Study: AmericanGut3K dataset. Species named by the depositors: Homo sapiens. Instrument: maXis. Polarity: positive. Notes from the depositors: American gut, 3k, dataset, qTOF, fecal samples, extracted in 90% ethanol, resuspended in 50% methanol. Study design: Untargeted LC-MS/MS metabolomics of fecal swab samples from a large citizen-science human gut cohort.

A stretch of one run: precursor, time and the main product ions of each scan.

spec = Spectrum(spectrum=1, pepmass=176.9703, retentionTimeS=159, peaks=[(119.0057, 40), (120.9493, 27), (128.8787, 43), (131.9720, 30), (146.9604, 36), (149.0099, 38), (150.9612, 27), (153.9360, 25), (153.9571, 34), (156.0069, 31), (158.0046, 67), (160.9699, 30), (164.9716, 22), (171.9461, 22), (173.9424, 26), (176.9693, 100)])

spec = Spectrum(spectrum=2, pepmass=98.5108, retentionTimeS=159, peaks=[(74.9526, 4), (77.9997, 7), (85.0469, 3), (85.1095, 4), (86.0054, 3), (87.0041, 90), (88.0072, 4), (90.9476, 2), (96.0093, 100)])

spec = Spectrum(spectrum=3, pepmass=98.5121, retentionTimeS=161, peaks=[(74.9486, 3), (82.9959, 7), (83.9988, 6), (86.0108, 5), (86.9426, 6), (87.0033, 52), (87.0590, 7), (90.9464, 8), (95.0097, 5), (96.0092, 100), (97.0095, 13)])

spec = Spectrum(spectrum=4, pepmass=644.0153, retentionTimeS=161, peaks=[(269.9342, 10), (318.8297, 6), (327.9414, 7), (329.9047, 9), (391.0087, 8), (412.8204, 7), (427.7818, 12), (455.9946, 11), (457.9745, 8), (475.9056, 9), (482.7240, 6), (490.4200, 6), (497.9868, 6), (505.8914, 6), (514.5505, 9), (516.6926, 11), (518.0093, 6), (538.0275, 9), (554.1876, 8), (555.7396, 6), (565.6866, 6), (571.1528, 7), (592.7325, 7), (621.6988, 9), (622.0331, 9), (641.0027, 8), (641.5027, 9), (644.0077, 100)])

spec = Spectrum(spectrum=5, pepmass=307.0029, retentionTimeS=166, peaks=[(109.0461, 4), (117.0697, 5), (139.0765, 4), (143.1065, 3), (155.9698, 4), (156.0122, 7), (177.8593, 4), (181.8740, 4), (182.0604, 4), (189.8769, 3), (227.0369, 4), (227.1939, 3), (235.0317, 3), (238.0849, 5), (250.0032, 3), (254.8871, 3), (279.0671, 3), (281.0415, 4), (281.9932, 5), (282.8862, 4), (283.9094, 3), (287.0200, 4), (287.9103, 3), (296.8837, 3), (307.0047, 100)])

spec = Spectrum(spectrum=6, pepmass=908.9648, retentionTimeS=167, peaks=[(106.0526, 6), (140.0158, 18), (156.0121, 11), (184.0752, 15), (267.0101, 7), (294.9899, 6), (364.9535, 4), (374.9636, 7), (392.9268, 5), (394.9272, 6), (455.9358, 4), (457.9348, 3), (485.9601, 9), (487.9615, 5), (620.9530, 4), (622.0284, 5), (622.9544, 100), (623.9573, 32), (624.8882, 4), (624.9500, 93), (625.9539, 25), (626.9506, 37), (627.9454, 13), (628.9457, 9), (640.9642, 15), (641.9591, 3), (642.9608, 12), (644.9600, 6)])

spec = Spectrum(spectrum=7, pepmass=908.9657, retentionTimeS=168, peaks=[(140.0165, 7), (156.0098, 8), (184.0726, 9), (191.0120, 5), (219.0447, 4), (267.0091, 8), (285.0168, 5), (364.9641, 7), (374.9630, 5), (392.9277, 9), (394.9211, 5), (455.9413, 5), (485.9625, 5), (486.9531, 5), (487.9560, 9), (549.8870, 4), (620.9510, 8), (622.0272, 13), (622.9545, 100), (623.9554, 40), (624.9526, 84), (625.9510, 32), (626.9536, 41), (627.9491, 8), (628.9460, 8), (640.9581, 13), (641.9644, 8), (642.9639, 29)])

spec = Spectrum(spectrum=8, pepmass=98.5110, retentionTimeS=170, peaks=[(77.9980, 9), (86.0063, 13), (87.0039, 67), (88.0028, 6), (95.0103, 14), (96.0096, 100)])

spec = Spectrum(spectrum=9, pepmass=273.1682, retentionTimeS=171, peaks=[(84.9597, 9), (143.0830, 9), (148.9818, 12), (156.8871, 8), (166.9974, 11), (191.9510, 8), (196.8614, 6), (196.9709, 7), (209.9363, 12), (221.0422, 5), (248.8751, 9), (249.0364, 13), (252.0445, 5), (253.8794, 9), (262.9768, 8), (271.1479, 7), (273.1695, 100)])

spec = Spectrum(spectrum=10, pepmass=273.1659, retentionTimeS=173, peaks=[(97.0635, 7), (120.9511, 7), (127.9510, 5), (151.0765, 9), (157.0200, 12), (163.1459, 7), (182.0015, 8), (190.9220, 5), (192.9064, 8), (197.0457, 8), (198.8782, 6), (202.9656, 5), (205.0077, 6), (207.0350, 8), (225.9698, 6), (235.0574, 8), (248.8759, 6), (250.9279, 6), (266.9134, 12), (271.0327, 6), (273.1653, 100)])

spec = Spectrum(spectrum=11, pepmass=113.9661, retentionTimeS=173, peaks=[(90.9481, 85), (91.0007, 5), (97.0289, 2), (100.0043, 2), (100.9219, 1), (100.9427, 20), (101.9410, 3), (108.9576, 19), (109.9559, 2), (113.9634, 100)])

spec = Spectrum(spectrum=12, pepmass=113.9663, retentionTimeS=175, peaks=[(89.9525, 2), (90.9478, 68), (91.9498, 4), (92.9517, 2), (99.0021, 2), (100.0069, 3), (100.9432, 17), (103.0167, 3), (108.9591, 21), (109.9575, 1), (113.9635, 100)])

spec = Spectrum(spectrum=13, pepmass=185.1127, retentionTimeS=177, peaks=[(97.1009, 2), (97.9677, 2), (98.9638, 2), (113.9683, 3), (114.9695, 3), (116.9738, 4), (117.9788, 16), (118.9850, 3), (119.9744, 2), (126.9633, 2), (127.9763, 2), (128.9506, 2), (132.9780, 2), (139.9885, 5), (142.9619, 4), (143.9552, 3), (150.9563, 3), (155.9745, 2), (159.9694, 6), (160.9721, 11), (161.9717, 15), (163.1176, 4), (163.9596, 3), (174.9799, 2), (179.9576, 4), (179.9785, 8), (181.1167, 2), (185.1149, 100)])

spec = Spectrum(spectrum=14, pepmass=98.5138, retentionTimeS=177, peaks=[(74.9387, 4), (78.0002, 8), (87.0043, 81), (88.0036, 7), (90.9477, 14), (95.0140, 9), (96.0089, 100), (97.0102, 24)])

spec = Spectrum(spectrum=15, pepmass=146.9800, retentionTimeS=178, peaks=[(90.9468, 6), (117.0557, 7), (119.0379, 7), (119.9798, 7), (120.0861, 6), (122.9670, 6), (123.9642, 100), (124.0175, 12), (128.9391, 6), (133.9597, 8), (134.9656, 10), (145.0621, 7), (146.9798, 54)])

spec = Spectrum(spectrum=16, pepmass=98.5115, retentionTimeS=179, peaks=[(74.9532, 10), (77.9934, 7), (86.0060, 5), (87.0042, 100), (89.0049, 11), (95.0109, 7), (96.0094, 49), (97.0114, 17)])

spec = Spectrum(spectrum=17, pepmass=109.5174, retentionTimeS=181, peaks=[(86.0099, 4), (87.0043, 91), (90.9043, 5), (90.9475, 8), (95.0121, 13), (96.0097, 100), (96.0391, 3), (97.0132, 7), (99.0156, 3), (105.0134, 8), (106.0148, 7)])

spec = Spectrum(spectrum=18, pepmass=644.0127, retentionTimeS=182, peaks=[(84.9595, 10), (134.9693, 7), (190.9498, 13), (195.9944, 9), (218.9872, 7), (230.9776, 6), (253.0266, 8), (259.0175, 8), (310.9268, 7), (335.1589, 7), (337.0218, 14), (407.8776, 9), (445.1407, 7), (540.0020, 8), (544.7245, 12), (556.1167, 9), (564.7199, 10), (566.6129, 7), (578.3868, 8), (580.7367, 7), (588.1756, 10), (588.9042, 10), (592.6443, 12), (601.9923, 7), (610.3856, 8), (622.0209, 12), (641.0146, 8), (644.0106, 100)])

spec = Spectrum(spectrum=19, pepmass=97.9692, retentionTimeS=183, peaks=[(74.9518, 7), (77.9992, 7), (86.9749, 4), (87.0038, 60), (88.9546, 3), (90.9463, 10), (93.9636, 4), (94.0161, 8), (96.0090, 100), (97.9683, 3)])

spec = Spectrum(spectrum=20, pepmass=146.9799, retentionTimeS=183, peaks=[(97.0232, 5), (103.9625, 3), (113.9628, 3), (118.9707, 7), (119.9770, 4), (121.9441, 3), (121.9675, 3), (123.9651, 100), (124.0175, 19), (124.9671, 4), (133.9587, 2), (136.9499, 3), (137.0095, 3), (146.9811, 25)])

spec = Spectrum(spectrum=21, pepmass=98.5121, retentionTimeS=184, peaks=[(86.0063, 5), (87.0038, 100), (90.9486, 3), (96.0102, 73)])

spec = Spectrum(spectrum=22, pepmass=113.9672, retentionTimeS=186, peaks=[(83.0590, 2), (90.9476, 100), (91.0016, 2), (96.0347, 2), (99.0069, 3), (100.0071, 3), (100.9423, 14), (102.0133, 3), (103.9206, 3), (108.0050, 2), (108.9586, 43), (109.9574, 2), (111.0149, 4)])

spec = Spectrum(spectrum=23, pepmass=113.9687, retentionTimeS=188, peaks=[(90.9472, 100), (90.9989, 1), (91.9484, 1), (94.9652, 2), (100.0061, 2), (100.9435, 10), (101.0042, 1), (102.9460, 1), (108.9575, 16)])

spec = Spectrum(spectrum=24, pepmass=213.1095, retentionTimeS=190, peaks=[(84.9601, 14), (90.9028, 4), (125.9859, 9), (129.9354, 6), (131.9312, 20), (143.9996, 6), (144.9911, 4), (149.9368, 20), (162.0050, 4), (167.9478, 4), (172.9185, 4), (179.1028, 5), (181.0556, 4), (184.9191, 4), (188.9263, 5), (188.9686, 5), (190.9210, 5), (193.9274, 4), (195.1248, 17), (196.1374, 5), (201.8676, 7), (203.9408, 5), (208.1796, 6), (210.0383, 7), (213.1096, 100)])

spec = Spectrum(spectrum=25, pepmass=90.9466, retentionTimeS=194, peaks=[(87.0038, 100), (88.0035, 35), (90.9443, 27)])

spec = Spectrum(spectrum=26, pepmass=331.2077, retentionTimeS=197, peaks=[(124.9916, 5), (156.9839, 6), (199.8968, 6), (200.8701, 5), (204.9049, 5), (208.8604, 5), (208.8838, 7), (226.8890, 15), (234.0383, 5), (247.0731, 6), (248.8575, 6), (253.8783, 6), (254.8851, 12), (260.0723, 7), (282.8850, 23), (286.8771, 5), (305.9915, 5), (307.8959, 7), (310.8156, 6), (328.2204, 4), (329.1913, 9), (331.2082, 100)])

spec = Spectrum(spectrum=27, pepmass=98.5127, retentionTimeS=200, peaks=[(74.9541, 4), (77.9959, 7), (87.0036, 100), (88.0041, 6), (90.9454, 3), (96.0084, 83), (97.0098, 19)])

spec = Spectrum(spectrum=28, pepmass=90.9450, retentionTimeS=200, peaks=[(79.0002, 21), (79.0177, 19), (87.0042, 41), (88.0045, 100)])

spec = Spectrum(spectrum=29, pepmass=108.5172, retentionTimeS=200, peaks=[(86.0050, 48), (87.0044, 100), (88.0060, 11), (90.9012, 10), (90.9480, 12), (94.0109, 10), (95.0121, 23), (96.0103, 93), (96.0538, 18), (98.0173, 10), (104.0135, 7)])

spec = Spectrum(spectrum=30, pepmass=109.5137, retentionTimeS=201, peaks=[(77.9994, 5), (86.9725, 5), (87.0051, 100), (90.9045, 4), (95.0083, 8), (96.0093, 88), (97.0099, 16), (97.9911, 4), (99.0154, 22), (105.0136, 12), (106.0119, 4)])

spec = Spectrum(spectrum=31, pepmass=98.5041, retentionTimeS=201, peaks=[(87.0041, 100), (88.0020, 6), (90.9452, 7), (94.9914, 7), (95.0098, 7), (95.8626, 4), (96.0084, 95)])

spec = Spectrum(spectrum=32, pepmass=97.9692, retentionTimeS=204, peaks=[(86.0077, 27), (87.0039, 100), (88.0007, 11), (88.9514, 20), (96.0108, 90)])

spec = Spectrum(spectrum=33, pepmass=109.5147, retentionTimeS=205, peaks=[(77.9991, 4), (86.0094, 5), (87.0041, 89), (87.0671, 3), (95.0125, 6), (95.9200, 3), (96.0089, 100), (96.0490, 3), (97.0089, 8), (99.0114, 22), (100.0229, 2), (103.9751, 3), (104.0164, 3), (105.0144, 17), (106.0154, 11)])

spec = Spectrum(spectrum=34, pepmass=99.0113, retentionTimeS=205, peaks=[(78.0012, 9), (87.0048, 73), (90.9472, 21), (96.0097, 100), (97.0105, 33)])

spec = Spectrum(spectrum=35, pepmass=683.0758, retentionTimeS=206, peaks=[(172.0895, 15), (188.0823, 3), (196.1055, 2), (204.1090, 8), (245.1038, 3), (246.1104, 8), (252.0143, 3), (269.0229, 3), (297.0229, 3), (309.0512, 3), (311.0329, 4), (311.0789, 10), (312.0227, 3), (327.0522, 42), (328.0270, 3), (328.0574, 4), (329.0484, 19), (330.0515, 4), (337.0491, 5), (373.0050, 20), (374.9989, 5), (385.0419, 4), (391.0141, 100), (392.0158, 13), (393.0115, 30), (394.0125, 9), (680.0718, 4), (683.0780, 36)])

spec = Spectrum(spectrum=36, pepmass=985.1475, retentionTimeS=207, peaks=[(245.1025, 2), (271.0287, 2), (277.0376, 2), (303.0363, 2), (305.0302, 2), (319.0529, 3), (331.0431, 2), (333.0597, 3), (383.0129, 6), (422.0694, 2), (423.0725, 4), (441.0847, 3), (455.0965, 2), (456.0939, 2), (459.0960, 6), (472.1022, 5), (473.1064, 2), (520.0659, 3), (536.0646, 2), (537.0732, 7), (673.0785, 5), (674.0804, 3), (675.0748, 100), (676.0744, 31), (677.0750, 26), (678.0769, 5), (679.0735, 4), (680.0735, 2)])

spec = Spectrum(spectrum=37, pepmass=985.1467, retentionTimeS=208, peaks=[(173.0584, 4), (196.0717, 4), (286.0172, 5), (311.0797, 6), (321.0522, 3), (333.0308, 8), (383.0123, 5), (401.0167, 3), (411.0612, 4), (441.0913, 4), (456.0946, 3), (459.0927, 12), (472.1034, 9), (473.1073, 5), (506.8214, 3), (520.0673, 8), (537.0659, 5), (553.0881, 3), (555.0739, 5), (622.0275, 4), (673.0767, 15), (674.0883, 5), (675.0743, 100), (676.0822, 47), (677.0724, 41), (678.0607, 4), (679.0735, 8), (892.3602, 4)])

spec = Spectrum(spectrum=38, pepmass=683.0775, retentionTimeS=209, peaks=[(163.0120, 6), (201.0818, 7), (202.0951, 8), (233.9912, 6), (234.9946, 10), (236.9918, 7), (243.9476, 7), (306.9040, 6), (309.1973, 9), (314.0241, 8), (323.8591, 7), (327.0499, 49), (329.0578, 15), (335.0344, 7), (374.9966, 10), (375.0231, 7), (391.0131, 100), (391.9578, 8), (392.0289, 15), (393.0177, 14), (393.9458, 6), (394.0127, 9), (395.0013, 11), (421.8651, 7), (477.9688, 7), (492.0625, 9), (582.8564, 7), (683.0761, 39)])

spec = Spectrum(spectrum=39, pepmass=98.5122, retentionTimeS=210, peaks=[(87.0044, 63), (88.0069, 14), (90.9468, 7), (93.0027, 5), (95.0109, 6), (96.0093, 100), (97.0120, 11)])

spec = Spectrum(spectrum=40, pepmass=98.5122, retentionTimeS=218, peaks=[(77.9997, 4), (86.0070, 2), (87.0040, 100), (88.0053, 5), (89.9430, 3), (90.9455, 7), (95.0132, 2), (95.9613, 3), (96.0101, 95), (97.0097, 14)])

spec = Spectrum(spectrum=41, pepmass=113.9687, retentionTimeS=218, peaks=[(88.9549, 2), (90.9474, 100), (91.0004, 2), (91.9505, 3), (97.0076, 3), (100.0069, 1), (100.9433, 11), (108.9585, 21), (112.0148, 2)])

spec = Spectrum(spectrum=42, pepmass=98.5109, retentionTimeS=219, peaks=[(74.9386, 6), (82.0625, 6), (87.0034, 68), (87.0403, 9), (88.0030, 13), (90.0082, 8), (90.9474, 21), (95.0139, 30), (96.0095, 100)])

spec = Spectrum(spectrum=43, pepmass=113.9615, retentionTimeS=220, peaks=[(74.9379, 1), (88.9543, 1), (89.9503, 2), (90.9474, 74), (91.9484, 2), (92.9507, 2), (99.0054, 2), (100.0082, 2), (100.9427, 13), (102.0073, 1), (102.9571, 1), (108.0106, 1), (108.9579, 27), (113.9634, 100)])

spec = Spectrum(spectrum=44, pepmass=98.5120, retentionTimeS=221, peaks=[(77.9993, 18), (86.0073, 5), (87.0040, 93), (87.1034, 7), (88.0040, 8), (95.0127, 12), (96.0090, 100), (96.9999, 6)])

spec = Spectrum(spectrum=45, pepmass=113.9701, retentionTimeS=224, peaks=[(90.0007, 3), (90.9105, 3), (90.9475, 100), (91.0011, 3), (99.0087, 2), (99.9841, 2), (100.9428, 15), (104.9399, 2), (107.0128, 2), (108.0132, 2), (108.9589, 35)])

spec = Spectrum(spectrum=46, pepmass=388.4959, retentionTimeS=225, peaks=[(115.9630, 100), (131.0486, 20), (133.9723, 24), (150.0203, 30), (208.9926, 23), (215.0028, 20), (228.8684, 22), (231.0248, 23), (245.9302, 23), (271.9244, 20), (275.0607, 25), (282.7490, 21), (285.8325, 25), (293.8495, 43), (316.9467, 20), (325.8192, 25), (334.0915, 28), (336.9879, 60), (340.9597, 20), (351.9727, 21), (352.8736, 26), (356.9914, 20), (366.8850, 28), (368.0091, 28), (376.9997, 43), (377.0965, 37), (377.9905, 22), (378.9952, 30)])

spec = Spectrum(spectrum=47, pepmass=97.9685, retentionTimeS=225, peaks=[(87.0037, 71), (88.0082, 9), (89.0032, 8), (90.9504, 6), (96.0090, 100), (97.9650, 12)])

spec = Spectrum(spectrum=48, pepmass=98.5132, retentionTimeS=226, peaks=[(74.9515, 4), (77.9991, 11), (87.0039, 100), (88.0018, 5), (90.9476, 7), (96.0098, 85), (97.0076, 10)])

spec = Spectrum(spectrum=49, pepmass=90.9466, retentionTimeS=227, peaks=[(75.9980, 53), (86.9844, 50), (87.0039, 77), (88.0054, 100), (88.0236, 44), (90.9494, 35)])

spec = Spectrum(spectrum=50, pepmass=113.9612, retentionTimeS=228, peaks=[(74.9409, 1), (90.9471, 67), (91.0006, 2), (91.9471, 1), (91.9999, 1), (100.0058, 1), (100.9432, 18), (101.9430, 2), (102.9458, 1), (108.0126, 1), (108.9580, 27), (109.9595, 1), (110.9592, 1), (111.0106, 1), (113.9630, 100)])

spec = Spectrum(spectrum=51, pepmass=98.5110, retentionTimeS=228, peaks=[(78.0002, 3), (78.0269, 3), (86.0044, 3), (86.8943, 2), (87.0047, 66), (87.0554, 3), (88.0030, 3), (90.9470, 5), (94.0073, 3), (95.0098, 3), (96.0095, 100), (96.1011, 5)])
